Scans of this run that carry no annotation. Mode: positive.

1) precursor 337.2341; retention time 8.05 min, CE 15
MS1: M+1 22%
>40%: [156.8898,184.9890,237.1824,255.0461]
10-40%: [164.8593]

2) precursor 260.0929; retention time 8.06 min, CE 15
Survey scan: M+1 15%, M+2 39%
>40%: [116.0597,124.9507,137.8835,140.9104,177.0706,250.8636]

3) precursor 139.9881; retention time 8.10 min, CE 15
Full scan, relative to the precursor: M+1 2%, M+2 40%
>40%: [100.9552,100.9588,102.9381,107.8559,116.0573,124.0756]
10-40%: [99.9916,100.9945]

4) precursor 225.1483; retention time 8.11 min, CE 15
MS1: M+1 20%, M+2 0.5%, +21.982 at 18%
>40%: [225.1471]
10-40%: [100.9562,106.0639,119.0168,139.0397,149.0980,151.0386,151.0723,168.0824,170.0712]
<10%: [101.9662,131.9903,150.0244,195.0992]

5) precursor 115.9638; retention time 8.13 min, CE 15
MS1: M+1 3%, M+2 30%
>40%: [115.0543]

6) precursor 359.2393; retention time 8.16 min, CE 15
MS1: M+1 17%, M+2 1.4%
>40%: [359.2390]
<10%: [127.9095,129.0055,175.0201,176.1294,178.1599,195.9335,224.0932,244.0608,254.2600,272.9704,273.0111,282.3153,284.7311,310.0121,315.3839,331.2143,332.8607]

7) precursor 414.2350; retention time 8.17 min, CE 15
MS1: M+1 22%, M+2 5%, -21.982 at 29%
>40%: [414.2352]
10-40%: [237.0231,265.2946,379.4289,396.2162,396.2246,404.9435]
<10%: [124.0228,131.0817,186.0415,201.0997,271.8476,273.0777,278.7979,281.1725,304.2397,314.1508,405.3683]

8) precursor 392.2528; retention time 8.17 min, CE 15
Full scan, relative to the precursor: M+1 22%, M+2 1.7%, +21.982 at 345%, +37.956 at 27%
>40%: [117.1411,149.0243,347.3711]
10-40%: [106.9586,147.1445,198.0383,203.0441,235.1282,304.1105,325.1732,367.0406,372.0690]

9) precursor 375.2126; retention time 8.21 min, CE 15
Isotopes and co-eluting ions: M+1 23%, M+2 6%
>40%: [126.8331,144.9898,159.1523,204.1477,225.9489,276.0834,293.1865]

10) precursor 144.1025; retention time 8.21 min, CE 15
>40%: [107.0612,144.1024]

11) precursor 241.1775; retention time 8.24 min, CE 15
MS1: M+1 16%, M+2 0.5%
>40%: [114.9585,131.0842,133.1013,142.0849,144.0500,167.0730,172.0464,178.0765,182.0992,194.0437,201.1149,214.2098]
10-40%: [172.1205]

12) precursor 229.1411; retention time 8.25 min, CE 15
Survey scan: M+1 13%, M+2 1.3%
>40%: [100.9564,109.0061,132.8863,151.0394,151.0470,167.0718,187.9866]
10-40%: [162.8754]

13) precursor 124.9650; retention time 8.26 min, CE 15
>40%: [110.1550]

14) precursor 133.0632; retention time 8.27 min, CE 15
>40%: [100.9573,106.0372,126.9658]

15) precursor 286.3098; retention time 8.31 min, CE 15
>40%: [106.0217,118.0415,161.1079,188.1188,286.3070]
10-40%: [137.9964,139.8910,174.8639,176.8596,197.1178,215.1395,238.1259]

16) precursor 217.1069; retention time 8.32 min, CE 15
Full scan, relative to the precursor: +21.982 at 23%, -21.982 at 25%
>40%: [136.9972,143.0720,212.8313]
10-40%: [138.1353,201.0212]

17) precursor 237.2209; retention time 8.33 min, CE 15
>40%: [125.0595,133.0225]
10-40%: [200.2048]

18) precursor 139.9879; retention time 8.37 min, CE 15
>40%: [110.0383,112.0755]
10-40%: [100.1133,103.9231,118.9656,137.8298]

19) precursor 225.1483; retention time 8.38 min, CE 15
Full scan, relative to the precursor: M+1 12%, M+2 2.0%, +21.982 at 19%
>40%: [225.1476]
10-40%: [149.0597,159.1958,177.0928,197.1072,208.1218,210.1727]
<10%: [100.9602,107.0476,110.0661,115.8785,125.0629,129.0697,137.9645,149.0942,151.0353,194.2149,195.1054]

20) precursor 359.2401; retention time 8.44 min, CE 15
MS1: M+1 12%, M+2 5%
>40%: [359.2402]
10-40%: [218.0973,240.2449,346.4207]
<10%: [135.1044,156.9802,249.9204,250.1043,253.2841,262.8062,271.1617,276.3371,281.2406,314.0486,317.0106,334.9269,341.3601,349.0310]

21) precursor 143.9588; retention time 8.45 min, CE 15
>40%: [105.9538]

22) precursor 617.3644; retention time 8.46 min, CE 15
>40%: [127.0358,127.1309,261.2226,298.2943,328.1702,376.2453,455.2897,462.8429,470.7576,488.4851,557.3450,595.0692,614.0889]
10-40%: [143.0459,408.0948]

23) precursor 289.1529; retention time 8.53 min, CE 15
>40%: [107.0739,112.9868,132.9804,134.9776,189.8760,205.1708,247.1331]
10-40%: [132.9849]

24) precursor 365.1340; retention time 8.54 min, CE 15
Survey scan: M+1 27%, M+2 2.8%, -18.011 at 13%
>40%: [187.0284,216.0734,219.1739,282.8028,285.1504]

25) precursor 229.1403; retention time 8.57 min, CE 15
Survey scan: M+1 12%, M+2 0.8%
>40%: [229.1422]
10-40%: [151.0407,214.1456,223.8556]

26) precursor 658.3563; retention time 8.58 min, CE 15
>40%: [144.8939,305.2531,361.7655,386.1913,421.2116,446.2201,460.1382,471.7489,496.3170,543.2417,547.2407,576.0644,589.8417,615.3798,621.4066,635.1769,640.1603]
10-40%: [189.0477]

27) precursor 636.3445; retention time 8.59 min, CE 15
>40%: [139.0982,636.3492]
10-40%: [146.1125,234.9429,298.1631,460.8002,479.7570,528.7157,575.0706,583.6319,590.7790,615.9839]
<10%: [195.9167,338.0216,434.6752,474.0559,547.1489,584.1338]

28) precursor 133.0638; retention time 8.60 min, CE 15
>40%: [108.0017,118.9683,126.9608]

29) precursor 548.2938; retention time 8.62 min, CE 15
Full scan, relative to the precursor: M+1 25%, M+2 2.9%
>40%: [379.8953,548.2988]
10-40%: [377.1908,381.8187,385.1120,447.6834,456.3075,513.5906,525.5066,532.8016]
<10%: [201.1051,214.8275,390.4070,422.1292,487.7467,501.6002,505.2307,530.4141]

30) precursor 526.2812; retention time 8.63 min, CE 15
>40%: [526.2814]
10-40%: [293.2857,318.7931,318.9315,333.4046,344.2824,362.6929,410.6732,426.2887,499.9866]
<10%: [179.0675,184.8860,243.1245,247.1297,356.3622,407.4510,474.3462,514.9295]

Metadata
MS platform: Waters SYNAPT G2-S
